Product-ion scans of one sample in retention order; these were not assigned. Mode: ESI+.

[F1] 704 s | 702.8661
607.390 2
551.324 2
430.907 5
362.919 13
294.925 12
227.940 6
226.935 100
176.957 3
158.942 29
90.947 4

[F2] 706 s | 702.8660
430.910 4
362.918 12
294.927 11
227.937 6
226.936 100
200.934 3
160.947 2
158.942 23
90.949 8

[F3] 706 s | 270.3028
270.302 100
254.236 6
229.096 4
226.239 20
204.042 7
186.201 34
136.022 5
102.099 7
69.038 7

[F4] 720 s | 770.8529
430.906 11
366.036 2
362.918 14
343.212 2
294.927 5
227.940 2
226.935 100
200.935 3
158.942 19
90.948 6

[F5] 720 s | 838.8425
566.888 6
498.896 5
431.906 4
430.908 33
362.919 35
300.956 4
296.983 4
294.927 13
226.935 100
158.943 22

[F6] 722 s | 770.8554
437.191 3
430.974 4
430.908 14
362.918 20
294.931 9
280.986 3
227.937 6
226.935 100
158.943 30
90.948 7

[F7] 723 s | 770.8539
496.999 3
430.907 13
364.957 3
362.918 28
294.926 12
227.942 3
226.935 100
158.942 17
147.974 3
90.947 3

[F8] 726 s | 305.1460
305.145 100
239.015 3
144.960 3
126.948 4
118.943 4

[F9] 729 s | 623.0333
623.031 100
558.017 20
541.004 11
540.002 90
477.986 31
475.990 18
455.982 19
415.967 10
393.962 16
351.948 8

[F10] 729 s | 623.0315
623.033 100
558.016 31
541.008 14
540.005 90
477.986 35
475.991 22
455.984 17
415.966 13
413.970 16
393.963 17

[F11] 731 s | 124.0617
124.061 100
122.067 5
120.053 5
107.035 18
84.016 8
83.030 42

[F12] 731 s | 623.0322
623.031 100
558.017 21
541.007 8
540.004 76
477.985 34
475.989 18
455.982 14
415.964 10
393.963 14
331.943 8

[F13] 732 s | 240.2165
240.214 18
199.207 12
198.202 100
198.168 5
196.186 9
128.120 10
114.101 5
111.091 7
97.073 6
69.039 5

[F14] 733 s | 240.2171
240.218 15
199.207 13
198.203 100
197.184 5
128.116 7
114.101 11
100.084 6
97.072 11
95.057 7
83.057 6

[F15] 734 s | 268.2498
268.250 23
230.125 9
227.241 14
226.236 100
186.203 23
184.187 11
142.137 10
111.093 7
83.056 11
69.039 7

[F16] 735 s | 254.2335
254.234 21
213.225 6
212.220 100
210.203 5
172.067 3
123.090 4
114.103 3
97.071 5
95.055 7
86.067 5

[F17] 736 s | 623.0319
623.032 100
558.015 22
541.006 8
540.004 72
477.985 29
475.989 16
455.983 12
415.966 11
413.972 10
393.965 16

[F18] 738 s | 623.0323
623.032 100
558.015 23
540.004 84
477.986 36
475.990 18
455.983 16
415.966 9
413.970 10
393.964 19
331.944 9

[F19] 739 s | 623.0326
623.032 100
558.015 28
540.003 80
477.985 31
475.990 18
455.983 16
415.967 13
413.970 11
393.963 15
331.944 9

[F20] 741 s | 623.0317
623.032 100
558.015 30
540.004 88
477.986 34
475.990 19
455.982 17
415.965 12
413.973 13
393.964 19
331.944 10

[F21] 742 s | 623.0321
623.032 100
558.016 26
540.004 92
477.985 34
475.990 19
455.982 16
415.966 13
413.970 14
393.964 17
331.943 10

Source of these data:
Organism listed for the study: Rivulariaceae
Acquired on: maXis
Method: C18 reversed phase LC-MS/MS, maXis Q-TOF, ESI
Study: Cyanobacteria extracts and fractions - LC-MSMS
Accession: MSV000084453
